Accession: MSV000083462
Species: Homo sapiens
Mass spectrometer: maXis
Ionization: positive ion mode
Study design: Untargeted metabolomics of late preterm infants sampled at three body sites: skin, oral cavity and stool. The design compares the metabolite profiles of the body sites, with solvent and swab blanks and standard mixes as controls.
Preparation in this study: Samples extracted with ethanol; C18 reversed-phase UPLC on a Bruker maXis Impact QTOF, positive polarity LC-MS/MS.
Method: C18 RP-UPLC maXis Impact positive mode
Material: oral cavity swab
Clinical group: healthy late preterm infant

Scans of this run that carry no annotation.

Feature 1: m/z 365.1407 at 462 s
365.1430 283
363.2085 59
293.1316 148
275.1202 196
255.1134 91
238.1060 74
237.1039 999
219.0928 328
201.1503 208
201.0814 142
183.0708 81
149.0124 45
131.0029 66
127.1132 58
98.9775 42

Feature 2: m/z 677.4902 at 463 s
677.4915 999
675.4647 13
366.1477 8
365.1396 37
364.2414 6
338.1121 21
337.1094 153
201.1490 13
184.0759 8

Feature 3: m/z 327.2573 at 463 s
327.2564 491
325.7193 70
325.2733 51
325.2126 239
303.2057 45
251.0866 89
183.0784 52
128.1169 91
127.1133 999
110.1072 67
109.1026 700
107.0857 57
83.0884 53
81.0725 47
67.0573 142

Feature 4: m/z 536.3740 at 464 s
534.4036 84
533.4005 361
527.3333 160
420.2397 58
419.2363 279
402.2297 138
401.2265 548
383.2163 108
365.2449 77
364.7439 383
364.2417 809
363.2101 281
345.1988 51
340.3250 186
327.2569 108
301.6905 82
301.1891 239
294.1362 44
293.1303 387
283.2665 59
279.1131 43
276.1234 61
275.1203 480
257.1098 88
255.1136 64
238.1352 127
238.1085 61
237.1036 715
219.0929 193
202.1545 120
201.1505 999
201.0812 106
183.0708 51
145.1238 112
127.1130 313
109.1024 68

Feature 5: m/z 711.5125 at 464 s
368.2534 211
367.2502 999
364.7439 122
364.2420 279
201.1505 92

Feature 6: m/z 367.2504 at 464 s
367.2495 553
365.1409 305
294.1334 79
293.1306 112
276.1262 58
275.1182 170
260.1176 49
255.1122 65
243.1042 47
241.0971 88
238.1066 282
237.1032 999
220.0974 64
219.0915 297
201.1512 227
201.0831 199
183.0692 86
145.1223 59
131.0005 67
127.1132 107

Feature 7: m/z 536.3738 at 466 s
534.4028 119
533.4002 375
528.3348 58
527.3346 174
420.2393 68
419.2370 290
402.2297 118
401.2272 616
383.2161 135
365.2451 101
364.7434 419
364.2425 853
363.2100 336
340.3262 220
327.2566 133
301.6906 83
301.1885 282
294.1338 71
293.1301 372
283.2664 71
276.1212 61
275.1197 610
257.1076 92
255.1136 71
238.1356 125
238.1063 82
237.1033 777
219.0924 220
202.1550 112
201.1503 999
201.0823 115
175.0828 52
145.1243 128
127.1127 315
109.1030 78
89.0619 60

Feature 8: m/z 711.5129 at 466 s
368.2538 208
367.2503 999
364.7443 104
364.2425 252
201.1509 77

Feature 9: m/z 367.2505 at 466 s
367.2503 379
365.1416 823
294.1288 46
293.1322 132
292.3066 77
276.1245 56
275.1180 90
255.1130 107
251.0840 54
241.0953 80
239.1074 55
238.1078 349
237.1040 999
220.0960 48
219.0939 232
207.0547 49
201.1513 157
201.0809 166
183.0717 86
167.0227 42
149.0148 58
145.1241 57
131.0031 87
127.1156 51

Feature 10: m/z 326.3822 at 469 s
326.3823 999
187.2271 29
186.2234 208
184.2076 20

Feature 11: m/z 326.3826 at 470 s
326.3827 999
187.2270 28
186.2236 223
184.2080 25

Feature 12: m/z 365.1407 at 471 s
365.1415 999
243.0989 64
237.1061 103
158.9984 48
105.0328 51

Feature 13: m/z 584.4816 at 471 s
584.4788 89
581.4135 61
581.3701 49
569.4576 49
568.4518 82
567.4556 244
484.3823 85
483.3768 161
409.3489 82
372.2322 67
371.2312 217
329.3103 57
327.2010 63
285.2835 84
270.3160 90
265.1664 42
239.1496 71
227.1311 65
221.1396 105
197.2266 129
189.1131 66
178.1164 59
177.1141 555
171.1034 44
155.0115 44
141.1645 85
134.0904 117
133.0876 999
131.0725 53
127.1476 58
113.1322 59
89.0616 450
85.1033 156

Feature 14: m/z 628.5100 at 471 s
628.5110 272
626.4160 60
626.3751 74
625.4403 75
625.4064 79
625.3294 46
625.0497 124
612.4904 115
611.4796 219
611.4290 42
567.4474 43
441.3323 44
427.3654 58
415.2570 158
337.1042 75
333.1650 53
329.3150 56
327.2129 42
285.2804 57
277.2232 45
265.1698 67
241.2549 60
221.1402 114
197.2289 141
178.1198 69
177.1135 573
163.0819 47
134.0921 134
133.0871 999
131.0709 55
125.0994 65
117.0928 131
109.1028 57
99.1183 46
89.0622 614
85.1028 112

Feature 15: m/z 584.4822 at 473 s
584.4836 159
582.3722 82
581.4216 72
567.4577 366
558.0222 109
485.3746 114
484.3754 241
483.3748 378
372.2334 92
371.2331 351
355.2902 79
329.3082 101
285.2844 92
270.3175 95
267.1573 158
245.1381 93
239.1488 108
227.1318 168
221.1379 132
197.2272 115
189.1132 162
178.1174 103
177.1142 481
135.1077 73
134.0906 68
133.0868 999
131.0707 132
127.1508 126
125.0957 153
111.1185 117
109.1037 121
99.1200 74
89.0618 809
87.0468 76
85.1035 222
71.0887 105

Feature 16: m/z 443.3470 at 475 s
443.3439 999
441.3273 106
427.3563 19
425.3476 35
407.3364 38
407.3004 15
389.1707 16
365.3258 22
315.1013 22
285.1870 19
239.1427 24
191.1065 22
183.1151 22
173.0969 23
171.1215 17
161.0999 26
159.1170 15
149.1341 16
145.1007 18
133.1050 29
119.0886 22
81.0729 16

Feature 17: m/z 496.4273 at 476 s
494.5719 999
493.3456 129
479.3953 111
283.1797 264
177.1156 179
154.0885 250
142.0873 171
134.0906 154
133.0874 683
89.0616 313
85.1038 170

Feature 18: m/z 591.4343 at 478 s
589.4363 325
413.3754 44
412.3714 319
411.3675 999

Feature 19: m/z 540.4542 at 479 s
538.3579 138
537.3832 109
525.4356 105
523.4260 151
389.2595 112
333.2838 91
327.2071 502
283.1756 105
239.1509 190
177.1148 531
149.0639 96
133.0879 999
125.1303 94
90.0677 124
89.0608 942
85.1010 119
71.0878 101

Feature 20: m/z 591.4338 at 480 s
589.4368 167
413.3741 47
412.3711 305
411.3677 999

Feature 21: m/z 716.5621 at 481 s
716.5577 444
714.5145 77
714.4531 97
714.4119 67
713.4828 248
700.5397 142
699.5308 201
693.4146 57
675.3890 79
503.3152 148
415.2635 50
412.3743 52
337.1051 69
333.2777 55
329.3035 72
285.2809 158
221.1396 85
197.2295 91
178.1157 123
177.1145 492
175.0988 89
141.1656 50
134.0931 52
133.0869 999
131.0712 77
117.0917 154
113.1336 52
99.1225 48
89.0616 639
87.0464 107
85.1034 63

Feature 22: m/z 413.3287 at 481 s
413.3283 999
411.3663 104
410.4783 17
393.3558 16
322.3434 11
149.0624 11
145.1052 15
81.0728 15

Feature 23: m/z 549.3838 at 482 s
549.3843 999
547.4155 57
547.3652 39
546.4127 189
545.4077 11
355.2892 14
338.1053 11
337.1065 74
179.1179 12

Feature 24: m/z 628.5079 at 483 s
628.5045 121
625.4886 42
625.4321 110
625.0452 124
613.4800 41
612.4877 67
611.4833 174
415.2627 98
329.3081 129
289.2563 41
285.2826 131
241.2524 72
239.1541 54
221.1420 178
197.2282 128
195.1239 42
178.1179 66
177.1136 480
155.1816 71
141.1656 62
133.0871 999
125.1300 40
117.0908 114
97.1011 65
89.0610 679
85.1027 100

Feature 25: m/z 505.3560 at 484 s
505.3565 999
503.3867 62
502.3861 274
337.1650 23
156.0775 14

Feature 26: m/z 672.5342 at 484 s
672.5319 270
670.4797 194
670.4117 191
669.4537 362
459.2804 178
337.1066 164
285.2828 217
241.2590 175
221.1390 217
177.1144 579
133.0867 999
131.0695 165
89.0607 440

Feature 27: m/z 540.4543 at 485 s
540.4528 72
538.3592 40
538.3251 51
537.3433 53
524.4255 93
523.4261 175
329.3095 53
328.2046 43
327.2044 198
311.1910 51
285.2814 119
283.1806 41
241.2487 44
239.1516 50
221.1407 89
197.2283 53
178.1169 43
177.1134 452
134.0907 60
133.0877 999
115.0769 91
113.1325 54
103.0786 47
99.0830 47
97.1016 48
95.0854 56
90.0641 44
89.0619 711
85.1031 111

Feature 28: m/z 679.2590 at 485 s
677.4904 355
366.1420 193
365.1404 999
338.1132 82
337.1087 514

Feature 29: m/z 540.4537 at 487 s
538.3618 293
537.3794 186
524.4334 130
523.4404 235
329.3066 165
327.2026 180
285.2801 135
177.1131 465
155.1825 137
133.0868 867
127.1501 173
125.0991 135
117.0934 130
89.0620 999
85.1030 191

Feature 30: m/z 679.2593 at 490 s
677.4892 85
366.1430 250
365.1400 999
338.1119 107
337.1085 529
184.0741 44

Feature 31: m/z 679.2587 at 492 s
677.4857 72
366.1434 212
365.1392 999
338.1108 86
337.1078 456

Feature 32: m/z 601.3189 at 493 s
601.3187 999
599.4206 44
546.2638 28
545.2564 129
528.2476 63
527.2458 152
501.2627 42
500.2491 29
499.2510 114
472.1862 13
471.1811 87
445.1992 21
443.1849 21
427.1885 25
371.1289 19
365.1403 45
316.1024 48
315.0995 331
260.0387 17
259.0363 147
179.0684 98
177.0306 19
159.0194 15

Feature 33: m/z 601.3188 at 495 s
601.3191 999
599.4153 24
546.2644 48
545.2563 155
528.2459 42
527.2449 146
501.2635 39
500.2533 18
499.2489 108
472.1811 23
471.1828 83
445.1974 19
443.1840 39
365.1367 16
316.1027 42
315.0995 381
260.0425 22
259.0354 144
179.0689 105
177.0302 30

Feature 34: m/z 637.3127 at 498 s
637.3143 401
582.2522 350
581.2488 999
526.1887 80
525.1860 361
469.1242 64
394.0927 61
393.0920 386
337.0268 318
147.1177 73

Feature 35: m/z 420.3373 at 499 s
180.9902 66
172.1411 105
171.1393 999

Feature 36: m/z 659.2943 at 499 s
659.2979 999
657.4608 712
656.4641 81
656.4064 51
133.0867 60

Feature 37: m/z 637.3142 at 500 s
637.3188 265
635.4519 89
634.4569 62
583.2491 90
582.2507 317
582.1854 47
581.2491 999
526.1880 78
525.1853 277
394.0990 109
393.0889 270
337.1076 70
337.0285 232
325.2007 67
261.1136 78
147.1149 78
89.0610 50

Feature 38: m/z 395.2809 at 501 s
395.2824 999
373.2305 46
303.1544 74
293.1273 77
266.1357 66
265.1349 328
247.1239 217
238.1097 57
237.1034 315
229.1816 156
229.1133 78
219.0901 55
211.1032 39
201.1499 201
201.0822 78
161.1346 39
159.1173 109
155.1466 39
149.0117 37
145.1031 107
137.1366 46
131.0033 39
127.1119 65
107.0860 39
95.0874 62

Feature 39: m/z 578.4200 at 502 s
578.4180 80
576.4199 159
575.4183 442
556.3661 82
555.3624 135
447.2628 133
430.2638 111
429.2560 513
411.2460 210
393.2780 187
392.7737 627
392.2713 999
391.2443 177
373.2285 82
355.2882 111
329.2189 181
321.1626 143
315.7075 91
315.2063 81
303.1501 212
293.1295 209
283.2668 130
275.1173 235
265.1343 330
252.1486 79
247.1236 263
237.1007 181
230.1842 106
229.1810 654
229.1131 69
219.0896 78
201.1496 673
173.1550 85
155.1436 138
145.1228 89
127.1133 204

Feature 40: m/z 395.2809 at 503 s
395.2805 999
293.1323 69
275.1170 66
266.1378 94
265.1352 212
255.1165 75
247.1219 228
238.1068 100
237.1028 387
229.1766 175
229.1130 171
219.0931 152
202.1542 55
201.1506 225
159.1174 136
147.1187 69
145.1012 116
135.1176 63
133.1034 63
